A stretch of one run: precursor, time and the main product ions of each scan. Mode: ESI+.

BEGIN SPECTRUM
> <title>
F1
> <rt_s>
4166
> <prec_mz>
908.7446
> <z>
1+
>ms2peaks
444.514 / 49
485.299 / 45
507.440 / 44
586.140 / 64
628.604 / 65
656.421 / 100
852.403 / 49
867.961 / 66
890.234 / 87
891.782 / 93
END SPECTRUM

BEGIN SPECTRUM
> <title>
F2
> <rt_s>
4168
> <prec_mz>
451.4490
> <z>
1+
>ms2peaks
359.359 / 4
377.372 / 15
379.322 / 6
397.435 / 100
END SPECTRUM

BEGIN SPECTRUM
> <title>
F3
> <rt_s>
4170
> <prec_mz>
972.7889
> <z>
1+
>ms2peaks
339.325 / 21
625.633 / 41
626.582 / 92
627.580 / 100
649.615 / 23
650.621 / 69
651.609 / 55
673.674 / 18
954.850 / 37
955.873 / 87
END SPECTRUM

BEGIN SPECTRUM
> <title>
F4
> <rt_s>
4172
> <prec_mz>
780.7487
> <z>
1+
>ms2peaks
196.998 / 37
354.427 / 71
521.612 / 39
569.500 / 66
597.579 / 81
600.699 / 100
636.934 / 61
685.791 / 68
735.909 / 53
748.866 / 37
END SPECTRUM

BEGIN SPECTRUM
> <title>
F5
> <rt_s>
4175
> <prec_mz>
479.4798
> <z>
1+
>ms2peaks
405.436 / 17
407.430 / 6
425.448 / 100
426.481 / 8
END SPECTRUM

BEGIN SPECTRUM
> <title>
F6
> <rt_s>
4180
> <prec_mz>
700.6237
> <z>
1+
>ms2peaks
682.521 / 7
683.560 / 100
END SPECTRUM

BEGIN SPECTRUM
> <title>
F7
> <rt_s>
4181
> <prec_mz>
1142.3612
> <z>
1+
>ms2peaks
281.097 / 62
295.051 / 96
296.068 / 23
369.108 / 100
370.157 / 57
891.734 / 12
1083.082 / 13
1085.123 / 20
1125.131 / 32
1126.329 / 12
END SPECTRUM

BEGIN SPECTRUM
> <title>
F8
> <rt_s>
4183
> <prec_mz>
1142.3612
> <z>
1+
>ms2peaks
281.014 / 45
295.159 / 45
369.060 / 100
1039.840 / 10
1098.881 / 9
1100.035 / 12
1101.140 / 10
1106.463 / 10
1124.145 / 32
1125.331 / 22
END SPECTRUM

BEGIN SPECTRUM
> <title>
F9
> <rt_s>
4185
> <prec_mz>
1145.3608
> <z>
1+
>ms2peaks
295.081 / 58
296.094 / 90
313.278 / 56
852.672 / 65
1013.095 / 55
1085.367 / 68
1090.980 / 63
1101.978 / 57
1127.167 / 100
1128.222 / 62
END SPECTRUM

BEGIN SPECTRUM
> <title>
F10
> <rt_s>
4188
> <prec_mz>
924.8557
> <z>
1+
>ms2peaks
597.503 / 13
599.635 / 5
621.524 / 100
622.513 / 35
645.617 / 6
669.516 / 51
670.513 / 19
END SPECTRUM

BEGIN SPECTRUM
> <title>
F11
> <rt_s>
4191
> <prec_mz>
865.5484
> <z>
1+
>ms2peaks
340.029 / 14
473.520 / 55
491.518 / 100
492.129 / 4
847.939 / 10
848.674 / 12
END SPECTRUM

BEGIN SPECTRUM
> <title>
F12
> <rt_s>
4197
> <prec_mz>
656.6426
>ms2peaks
227.189 / 19
241.143 / 46
242.212 / 34
439.539 / 19
452.517 / 53
453.483 / 100
467.537 / 18
481.567 / 27
638.534 / 29
639.493 / 45
END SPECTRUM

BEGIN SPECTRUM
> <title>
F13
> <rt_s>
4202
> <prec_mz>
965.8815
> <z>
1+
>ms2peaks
291.268 / 30
655.632 / 37
657.679 / 83
877.931 / 34
882.166 / 21
935.422 / 20
937.324 / 18
947.051 / 25
948.006 / 100
949.075 / 28
END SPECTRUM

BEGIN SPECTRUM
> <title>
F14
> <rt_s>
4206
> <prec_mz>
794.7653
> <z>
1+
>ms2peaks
264.268 / 75
470.511 / 9
524.471 / 6
614.650 / 100
615.620 / 11
616.809 / 7
631.635 / 13
632.631 / 25
633.356 / 7
776.708 / 10
END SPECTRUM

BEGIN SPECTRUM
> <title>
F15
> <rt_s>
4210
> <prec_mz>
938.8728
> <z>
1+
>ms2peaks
655.438 / 36
684.394 / 62
818.155 / 42
879.943 / 62
908.718 / 33
910.053 / 38
910.813 / 56
919.842 / 38
921.007 / 100
922.018 / 68
END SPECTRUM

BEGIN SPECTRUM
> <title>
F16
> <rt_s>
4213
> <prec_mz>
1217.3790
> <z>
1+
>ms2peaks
296.176 / 37
369.214 / 100
371.193 / 34
519.231 / 34
1104.081 / 47
1159.817 / 37
1174.734 / 35
1183.132 / 35
1200.109 / 46
1201.085 / 74
END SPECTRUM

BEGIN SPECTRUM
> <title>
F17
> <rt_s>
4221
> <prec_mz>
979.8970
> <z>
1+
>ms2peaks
649.532 / 46
650.594 / 100
651.595 / 48
652.606 / 6
673.538 / 32
674.559 / 57
675.583 / 29
693.525 / 30
694.506 / 75
695.509 / 40
END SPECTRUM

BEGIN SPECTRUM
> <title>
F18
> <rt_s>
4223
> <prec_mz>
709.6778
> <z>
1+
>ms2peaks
264.291 / 8
548.734 / 5
609.517 / 7
663.726 / 20
664.424 / 100
665.283 / 14
674.817 / 6
682.032 / 7
691.664 / 15
692.672 / 27
END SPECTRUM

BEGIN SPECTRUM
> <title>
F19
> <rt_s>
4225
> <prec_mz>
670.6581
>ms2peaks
255.272 / 23
385.201 / 25
423.459 / 24
424.511 / 39
425.405 / 40
452.441 / 40
453.475 / 100
467.572 / 30
652.898 / 57
653.747 / 51
END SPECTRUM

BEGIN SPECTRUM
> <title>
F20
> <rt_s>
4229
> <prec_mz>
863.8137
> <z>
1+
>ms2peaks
483.685 / 7
551.529 / 11
607.539 / 9
611.386 / 11
776.630 / 7
825.140 / 11
845.916 / 31
849.186 / 11
854.336 / 8
863.803 / 100
END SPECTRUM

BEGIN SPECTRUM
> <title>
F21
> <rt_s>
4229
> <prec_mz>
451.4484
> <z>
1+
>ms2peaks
359.379 / 4
377.417 / 15
397.380 / 100
END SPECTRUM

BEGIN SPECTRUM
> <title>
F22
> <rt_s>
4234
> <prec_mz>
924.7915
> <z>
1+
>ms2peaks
578.552 / 30
579.481 / 23
603.652 / 25
625.637 / 50
651.726 / 24
880.814 / 13
889.806 / 17
906.077 / 25
907.107 / 30
907.794 / 100
END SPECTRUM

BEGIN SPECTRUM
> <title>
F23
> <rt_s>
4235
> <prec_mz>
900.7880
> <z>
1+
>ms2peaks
577.646 / 31
578.571 / 91
579.559 / 84
600.581 / 11
601.565 / 12
626.582 / 13
627.582 / 16
865.829 / 6
882.784 / 11
883.802 / 100
END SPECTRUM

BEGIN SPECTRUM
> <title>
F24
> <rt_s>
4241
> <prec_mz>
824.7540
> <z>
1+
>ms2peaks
523.493 / 14
524.507 / 41
525.501 / 35
550.535 / 70
551.525 / 100
552.507 / 46
553.515 / 72
578.622 / 20
579.543 / 31
807.766 / 27
END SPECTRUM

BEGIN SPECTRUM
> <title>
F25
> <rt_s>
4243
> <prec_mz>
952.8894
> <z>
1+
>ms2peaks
627.645 / 5
649.582 / 100
653.863 / 5
669.513 / 63
934.045 / 6
935.024 / 8
END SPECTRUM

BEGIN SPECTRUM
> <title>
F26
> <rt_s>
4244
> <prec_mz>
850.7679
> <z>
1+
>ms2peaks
549.529 / 28
550.527 / 61
551.517 / 66
552.589 / 31
553.536 / 25
576.630 / 88
577.530 / 100
578.547 / 77
579.576 / 72
833.788 / 52
END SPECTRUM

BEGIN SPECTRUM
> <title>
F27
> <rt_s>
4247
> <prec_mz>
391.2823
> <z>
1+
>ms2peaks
112.998 / 25
123.072 / 12
148.899 / 100
166.980 / 15
261.205 / 27
279.039 / 98
303.297 / 18
310.992 / 20
348.667 / 11
373.298 / 49
END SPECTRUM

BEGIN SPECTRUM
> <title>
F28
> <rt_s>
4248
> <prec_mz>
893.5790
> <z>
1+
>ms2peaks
195.202 / 33
469.094 / 21
586.305 / 29
609.533 / 24
624.530 / 28
751.798 / 27
809.847 / 30
856.876 / 52
874.878 / 100
876.734 / 21
END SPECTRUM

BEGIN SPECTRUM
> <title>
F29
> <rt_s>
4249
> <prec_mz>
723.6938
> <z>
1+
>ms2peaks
361.254 / 21
364.327 / 34
599.461 / 38
625.554 / 66
626.632 / 36
663.716 / 19
665.709 / 20
681.633 / 24
705.728 / 100
706.665 / 98
END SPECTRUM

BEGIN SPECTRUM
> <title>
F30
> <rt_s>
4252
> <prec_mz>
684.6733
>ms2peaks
269.323 / 32
270.219 / 41
298.260 / 41
424.443 / 59
429.125 / 29
430.154 / 62
452.525 / 69
453.500 / 100
481.511 / 33
667.608 / 42
END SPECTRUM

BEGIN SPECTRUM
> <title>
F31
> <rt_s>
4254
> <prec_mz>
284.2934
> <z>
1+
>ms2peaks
112.101 / 2
141.879 / 2
192.156 / 2
247.206 / 2
248.224 / 17
249.302 / 6
266.204 / 37
267.296 / 17
284.297 / 100
END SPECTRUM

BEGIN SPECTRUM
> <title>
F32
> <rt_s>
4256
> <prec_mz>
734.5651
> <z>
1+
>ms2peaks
183.952 / 100
717.745 / 4
END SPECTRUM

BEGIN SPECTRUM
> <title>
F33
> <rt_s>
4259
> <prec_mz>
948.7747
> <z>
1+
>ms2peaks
451.546 / 47
603.661 / 68
627.609 / 100
647.660 / 48
763.455 / 27
903.839 / 37
912.866 / 36
930.197 / 33
930.966 / 49
931.792 / 74
END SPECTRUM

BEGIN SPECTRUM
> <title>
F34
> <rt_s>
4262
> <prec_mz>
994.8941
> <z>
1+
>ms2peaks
423.403 / 93
451.554 / 94
507.532 / 93
581.559 / 97
609.633 / 100
791.688 / 86
805.818 / 97
819.762 / 97
931.978 / 65
977.063 / 96
END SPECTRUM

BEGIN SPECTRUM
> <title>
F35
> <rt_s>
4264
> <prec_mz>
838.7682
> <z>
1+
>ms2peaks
537.635 / 76
538.621 / 54
551.623 / 50
553.421 / 46
564.559 / 92
565.622 / 66
567.680 / 100
578.723 / 44
820.935 / 47
821.887 / 71
END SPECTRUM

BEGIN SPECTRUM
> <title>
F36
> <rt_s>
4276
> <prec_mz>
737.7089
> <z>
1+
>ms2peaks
125.000 / 5
184.073 / 100
185.076 / 34
186.077 / 26
END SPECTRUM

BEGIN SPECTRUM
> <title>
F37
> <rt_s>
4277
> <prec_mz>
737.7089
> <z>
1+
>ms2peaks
184.113 / 35
185.054 / 19
186.211 / 18
558.697 / 35
632.173 / 17
662.040 / 20
702.590 / 100
719.641 / 66
720.701 / 85
721.663 / 17
END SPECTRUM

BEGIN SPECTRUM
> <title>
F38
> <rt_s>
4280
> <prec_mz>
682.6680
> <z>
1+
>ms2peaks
185.117 / 24
507.812 / 16
521.531 / 21
535.589 / 91
549.612 / 16
600.608 / 25
664.728 / 38
665.480 / 13
666.666 / 28
682.678 / 100
END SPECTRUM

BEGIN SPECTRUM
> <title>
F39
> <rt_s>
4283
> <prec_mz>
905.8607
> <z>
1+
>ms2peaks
579.624 / 12
601.566 / 83
602.626 / 21
605.576 / 19
606.586 / 12
621.502 / 100
622.526 / 32
649.564 / 78
650.580 / 28
888.888 / 10
END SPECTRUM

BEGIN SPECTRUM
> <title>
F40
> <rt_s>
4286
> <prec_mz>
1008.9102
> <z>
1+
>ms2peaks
423.422 / 76
451.462 / 100
595.485 / 88
623.591 / 86
805.818 / 45
847.878 / 66
861.977 / 48
989.984 / 63
990.995 / 68
992.179 / 44
END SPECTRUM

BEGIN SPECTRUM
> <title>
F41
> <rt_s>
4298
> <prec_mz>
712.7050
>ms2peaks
297.245 / 46
298.244 / 65
325.375 / 46
326.288 / 73
424.431 / 81
425.417 / 70
438.450 / 37
439.447 / 44
452.475 / 87
453.437 / 100
END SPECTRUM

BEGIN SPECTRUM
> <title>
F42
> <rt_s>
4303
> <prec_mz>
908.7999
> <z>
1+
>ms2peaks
601.644 / 32
602.617 / 23
623.588 / 36
624.514 / 34
625.577 / 73
626.611 / 100
627.687 / 19
628.706 / 18
651.604 / 23
652.618 / 36
END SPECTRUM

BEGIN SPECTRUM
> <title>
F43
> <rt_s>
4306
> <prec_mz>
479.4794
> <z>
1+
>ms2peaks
405.449 / 18
407.397 / 4
425.451 / 100
END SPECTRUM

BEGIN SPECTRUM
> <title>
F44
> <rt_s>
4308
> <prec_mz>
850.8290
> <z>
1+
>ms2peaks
401.362 / 9
549.578 / 13
551.704 / 92
577.653 / 100
579.602 / 25
715.708 / 15
752.602 / 19
768.038 / 12
832.851 / 28
833.752 / 12
END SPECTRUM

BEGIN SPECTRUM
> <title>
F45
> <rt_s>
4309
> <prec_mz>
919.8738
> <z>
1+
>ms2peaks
423.487 / 14
551.577 / 18
615.589 / 8
635.652 / 5
649.524 / 5
860.482 / 5
881.930 / 5
883.749 / 9
901.869 / 4
919.871 / 100
END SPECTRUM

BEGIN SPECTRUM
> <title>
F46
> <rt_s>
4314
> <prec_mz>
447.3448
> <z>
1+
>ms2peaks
85.045 / 9
99.121 / 8
141.093 / 59
289.091 / 100
307.180 / 23
430.782 / 5
END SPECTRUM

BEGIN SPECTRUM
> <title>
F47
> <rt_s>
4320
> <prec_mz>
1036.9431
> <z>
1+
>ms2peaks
423.422 / 52
451.521 / 78
623.549 / 100
651.624 / 60
777.835 / 41
791.622 / 38
819.724 / 70
847.754 / 57
861.773 / 47
875.924 / 47
END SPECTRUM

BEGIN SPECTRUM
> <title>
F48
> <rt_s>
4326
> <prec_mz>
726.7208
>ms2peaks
284.199 / 40
311.247 / 50
312.311 / 71
340.326 / 44
424.409 / 54
425.465 / 47
452.463 / 100
453.445 / 94
480.468 / 53
481.475 / 72
END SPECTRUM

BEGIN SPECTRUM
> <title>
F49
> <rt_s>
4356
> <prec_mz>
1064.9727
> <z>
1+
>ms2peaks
696.774 / 10
798.787 / 9
862.872 / 12
939.093 / 9
963.035 / 11
1021.243 / 13
1032.295 / 12
1033.050 / 29
1047.075 / 100
1048.178 / 14
END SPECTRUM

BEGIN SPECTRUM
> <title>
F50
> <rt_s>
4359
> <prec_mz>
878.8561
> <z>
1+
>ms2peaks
451.485 / 7
479.571 / 14
577.530 / 100
579.584 / 67
598.531 / 7
605.702 / 34
743.837 / 6
860.785 / 9
861.800 / 29
862.832 / 19
END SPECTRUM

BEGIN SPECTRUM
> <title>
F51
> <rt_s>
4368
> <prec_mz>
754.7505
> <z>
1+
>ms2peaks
312.294 / 63
339.302 / 57
340.305 / 79
368.369 / 69
424.425 / 93
425.440 / 67
452.473 / 100
453.485 / 93
480.540 / 99
481.532 / 86
END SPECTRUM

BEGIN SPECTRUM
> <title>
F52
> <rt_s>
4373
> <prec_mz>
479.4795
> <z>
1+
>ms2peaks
405.380 / 18
425.430 / 100
426.403 / 6
END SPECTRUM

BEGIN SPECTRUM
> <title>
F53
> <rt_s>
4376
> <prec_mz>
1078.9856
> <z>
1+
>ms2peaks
292.274 / 25
551.534 / 33
994.122 / 26
1019.126 / 37
1042.884 / 31
1044.965 / 30
1049.079 / 38
1051.549 / 27
1061.171 / 100
1062.066 / 97
END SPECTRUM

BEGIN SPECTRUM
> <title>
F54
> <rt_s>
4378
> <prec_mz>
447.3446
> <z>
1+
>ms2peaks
99.099 / 9
141.131 / 51
149.067 / 7
288.242 / 7
289.166 / 100
307.208 / 29
END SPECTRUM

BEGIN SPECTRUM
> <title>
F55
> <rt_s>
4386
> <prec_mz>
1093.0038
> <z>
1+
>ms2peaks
312.319 / 20
493.547 / 38
609.613 / 16
882.930 / 13
1046.287 / 19
1047.763 / 28
1057.100 / 14
1058.008 / 20
1075.061 / 100
1076.276 / 25
END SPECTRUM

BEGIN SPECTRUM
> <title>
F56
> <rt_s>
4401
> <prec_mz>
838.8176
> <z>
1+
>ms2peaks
162.913 / 6
184.073 / 100
250.934 / 5
255.914 / 5
266.239 / 5
353.297 / 6
362.009 / 5
448.912 / 5
488.264 / 5
773.535 / 11
END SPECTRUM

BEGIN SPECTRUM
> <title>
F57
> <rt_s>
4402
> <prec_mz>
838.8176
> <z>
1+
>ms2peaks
184.058 / 34
565.637 / 58
653.578 / 64
754.669 / 30
761.700 / 100
779.092 / 82
779.723 / 34
780.711 / 45
791.743 / 56
821.662 / 85
END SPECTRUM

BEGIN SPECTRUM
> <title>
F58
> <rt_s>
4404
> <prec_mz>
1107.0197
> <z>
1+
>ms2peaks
707.801 / 17
792.812 / 19
808.482 / 13
822.722 / 25
1066.071 / 13
1067.662 / 13
1074.759 / 25
1077.098 / 21
1079.151 / 14
1089.148 / 100
END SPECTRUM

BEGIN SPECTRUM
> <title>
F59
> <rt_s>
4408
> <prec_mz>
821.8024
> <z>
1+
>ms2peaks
293.129 / 7
423.748 / 11
522.405 / 5
565.621 / 9
667.740 / 12
691.515 / 6
784.003 / 11
785.880 / 5
805.162 / 8
821.795 / 100
END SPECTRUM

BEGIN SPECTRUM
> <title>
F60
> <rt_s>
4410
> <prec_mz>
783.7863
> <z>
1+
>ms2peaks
146.981 / 10
184.073 / 100
185.076 / 12
END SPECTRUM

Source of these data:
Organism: Mus musculus
Acquired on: LTQ Orbitrap Velos
Study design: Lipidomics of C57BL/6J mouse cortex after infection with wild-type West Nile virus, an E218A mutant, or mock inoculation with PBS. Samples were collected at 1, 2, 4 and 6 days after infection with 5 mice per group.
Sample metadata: time: 1 days; material: brain cortex; extract: MPLEx chloroform/methanol, lipid phase; treatment: mock (PBS); strain: C57BL/6J; method: LC-MS/MS lipidomics, positive mode, C18 150 mm
Study: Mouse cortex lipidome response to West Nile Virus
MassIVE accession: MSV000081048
